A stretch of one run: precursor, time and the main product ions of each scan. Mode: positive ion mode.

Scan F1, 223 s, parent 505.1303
n	Ion m/z	intensity
1	505.130	999
2	107.086	283
3	321.017	219
4	109.101	192
5	267.158	184
6	191.148	176
7	276.905	176
8	237.087	171
9	367.323	168
10	489.263	168
11	329.037	166
12	133.113	158
13	209.159	158
14	311.136	158
15	161.060	155
16	191.098	155
17	307.036	155
18	135.118	152
19	285.045	152
20	228.975	144
21	122.038	139
22	319.185	139
23	151.116	136
24	199.059	136
25	206.905	134
26	211.164	134
27	162.026	128
28	467.125	128
29	237.116	125
30	191.074	123
31	220.031	123
32	253.126	123
33	291.199	123
34	341.135	123
35	233.090	120
36	265.070	120

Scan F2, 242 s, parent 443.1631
n	Ion m/z	intensity
1	233.079	999
2	139.070	141
3	216.133	133
4	163.863	130
5	214.034	126
6	261.049	120
7	144.008	116
8	198.052	116
9	85.038	114
10	216.016	114
11	303.027	114
12	232.923	112
13	202.972	110
14	380.081	110
15	131.084	108
16	237.147	108
17	124.077	106
18	200.072	106
19	367.064	106
20	239.095	104
21	245.129	104
22	264.084	104
23	145.107	102
24	174.192	102
25	252.962	102
26	220.990	100
27	216.060	98
28	136.011	96
29	245.070	90
30	202.110	88
31	342.245	88
32	274.173	86
33	337.174	86
34	418.817	86
35	255.132	84
36	223.165	82

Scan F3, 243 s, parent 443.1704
n	Ion m/z	intensity
1	233.079	999
2	233.118	116
3	212.921	106
4	261.127	94
5	151.121	88
6	170.959	88
7	256.054	88
8	423.210	84
9	151.035	79
10	165.041	79
11	234.082	79
12	351.020	79
13	171.099	78
14	291.101	78
15	149.102	76
16	188.044	76
17	329.030	76
18	274.901	73
19	285.059	73
20	372.849	73
21	341.242	71
22	231.097	70
23	292.813	70
24	232.911	68
25	174.055	65
26	252.914	65
27	291.026	64
28	384.212	64
29	109.029	62
30	196.130	62
31	193.118	61
32	235.091	61
33	246.937	61
34	400.277	61
35	230.979	59
36	235.762	59

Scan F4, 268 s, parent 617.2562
n	Ion m/z	intensity
1	617.256	999
2	134.076	101
3	297.121	89
4	284.042	84
5	199.139	79
6	359.981	79
7	155.076	78
8	249.141	76
9	196.924	74
10	272.139	74
11	387.143	73
12	319.089	72
13	521.237	72
14	133.072	70
15	276.062	70
16	317.171	68
17	350.108	68
18	384.995	68
19	426.857	68
20	443.238	68
21	451.187	67
22	335.166	64
23	367.285	63
24	142.943	61
25	405.180	61
26	444.063	61
27	615.246	61
28	516.280	59
29	484.784	58
30	300.816	57
31	257.018	56
32	286.938	56
33	501.229	56
34	135.081	55
35	293.044	55
36	605.267	55

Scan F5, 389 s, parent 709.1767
n	Ion m/z	intensity
1	337.104	999
2	397.059	139
3	399.072	136
4	338.108	125
5	393.316	83
6	377.736	77
7	395.066	68
8	276.161	64
9	361.083	64
10	417.076	58
11	284.891	55
12	456.107	55
13	419.305	54
14	706.378	53
15	707.412	53
16	161.998	50
17	340.035	50
18	394.188	50
19	410.069	50
20	487.255	50
21	375.260	49
22	707.482	49
23	181.121	48
24	315.113	47
25	385.210	47
26	141.086	46
27	170.845	46
28	197.130	46
29	289.174	46
30	393.203	46
31	395.163	46
32	224.041	45
33	271.166	45
34	377.906	45
35	565.314	45
36	451.035	44

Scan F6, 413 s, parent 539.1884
n	Ion m/z	intensity
1	539.192	999
2	181.085	144
3	291.188	129
4	239.190	122
5	61.073	120
6	209.048	115
7	267.152	115
8	204.098	111
9	270.067	111
10	256.124	107
11	418.215	107
12	255.142	103
13	537.390	102
14	83.049	100
15	288.894	100
16	447.311	100
17	297.176	98
18	211.083	96
19	135.083	94
20	163.121	94
21	113.061	92
22	202.924	92
23	330.203	92
24	303.182	90
25	347.109	90
26	393.214	90
27	125.099	89
28	151.116	89
29	392.445	89
30	180.903	87
31	417.151	87
32	481.206	87
33	144.051	85
34	389.169	85
35	265.096	83
36	335.224	83

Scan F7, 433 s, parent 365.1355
n	Ion m/z	intensity
1	365.135	999
2	105.036	167
3	243.096	135
4	78.049	100
5	244.099	90
6	264.707	90
7	167.038	83
8	198.934	83
9	225.099	82
10	95.084	79
11	187.118	77
12	145.102	73
13	121.062	69
14	106.034	65
15	263.121	65
16	333.327	65
17	108.039	64
18	110.108	64
19	140.070	64
20	269.042	58
21	173.128	55
22	339.239	54
23	363.212	54
24	151.111	52
25	293.167	52
26	336.214	46
27	263.192	44

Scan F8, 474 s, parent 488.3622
n	Ion m/z	intensity
1	488.360	999
2	109.072	198
3	371.208	193
4	274.084	183
5	294.212	173
6	164.960	163
7	245.063	140
8	239.174	138
9	151.113	133
10	274.920	133
11	428.213	133
12	383.767	128
13	322.268	125
14	337.174	125
15	214.071	123
16	200.865	118
17	315.190	118
18	313.095	113
19	341.271	105
20	453.275	105
21	133.083	103
22	240.159	103
23	383.156	98
24	205.105	95
25	289.171	95
26	431.250	95
27	260.093	93
28	486.382	93
29	291.223	90
30	305.280	83
31	351.265	78
32	427.284	78
33	343.216	70
34	401.148	68
35	427.810	68
36	443.267	68

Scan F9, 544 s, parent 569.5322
n	Ion m/z	intensity
1	569.533	999
2	313.286	408
3	124.084	180
4	95.087	170
5	266.178	170
6	182.101	163
7	201.043	160
8	297.159	158
9	135.084	155
10	403.310	155
11	319.244	150
12	436.277	148
13	492.232	148
14	165.166	145
15	267.120	145
16	291.232	145
17	316.192	145
18	331.299	145
19	214.127	143
20	377.296	143
21	86.864	140
22	113.078	140
23	318.258	140
24	321.252	140
25	121.065	138
26	379.222	138
27	447.354	138
28	214.177	135
29	197.086	133
30	225.153	133
31	227.207	133
32	256.812	133
33	275.092	133
34	340.175	133
35	286.837	128
36	553.271	128

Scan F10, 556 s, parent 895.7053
n	Ion m/z	intensity
1	537.395	999
2	538.398	470
3	539.397	140
4	381.298	58

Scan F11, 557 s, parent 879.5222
n	Ion m/z	intensity
1	381.296	999
2	382.301	234
3	162.907	199
4	537.394	161
5	365.230	108
6	538.403	104
7	579.526	91
8	521.423	83
9	418.289	75
10	521.213	75
11	383.307	71
12	431.314	69
13	225.019	66
14	519.169	65
15	363.217	64
16	368.251	64
17	164.920	62
18	151.148	60
19	369.178	59
20	107.967	55
21	163.921	55
22	265.249	55
23	363.703	55
24	379.853	55
25	115.080	54
26	158.965	54
27	149.022	53
28	379.285	53
29	455.225	52
30	524.350	52
31	652.767	52
32	167.073	51
33	360.140	51
34	486.336	50
35	203.928	49
36	342.993	49

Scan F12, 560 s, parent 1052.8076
n	Ion m/z	intensity
1	537.396	999
2	538.398	368
3	539.396	136
4	540.391	32
5	516.423	31
6	329.217	30

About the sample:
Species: Mus musculus
Mass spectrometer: maXis
Study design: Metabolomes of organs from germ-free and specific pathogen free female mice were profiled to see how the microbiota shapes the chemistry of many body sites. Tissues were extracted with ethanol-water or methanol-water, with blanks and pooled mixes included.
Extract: ethanol-water (9:1)
Method: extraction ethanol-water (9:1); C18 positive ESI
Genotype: specific pathogen free
Health: healthy
Sex: female
Study: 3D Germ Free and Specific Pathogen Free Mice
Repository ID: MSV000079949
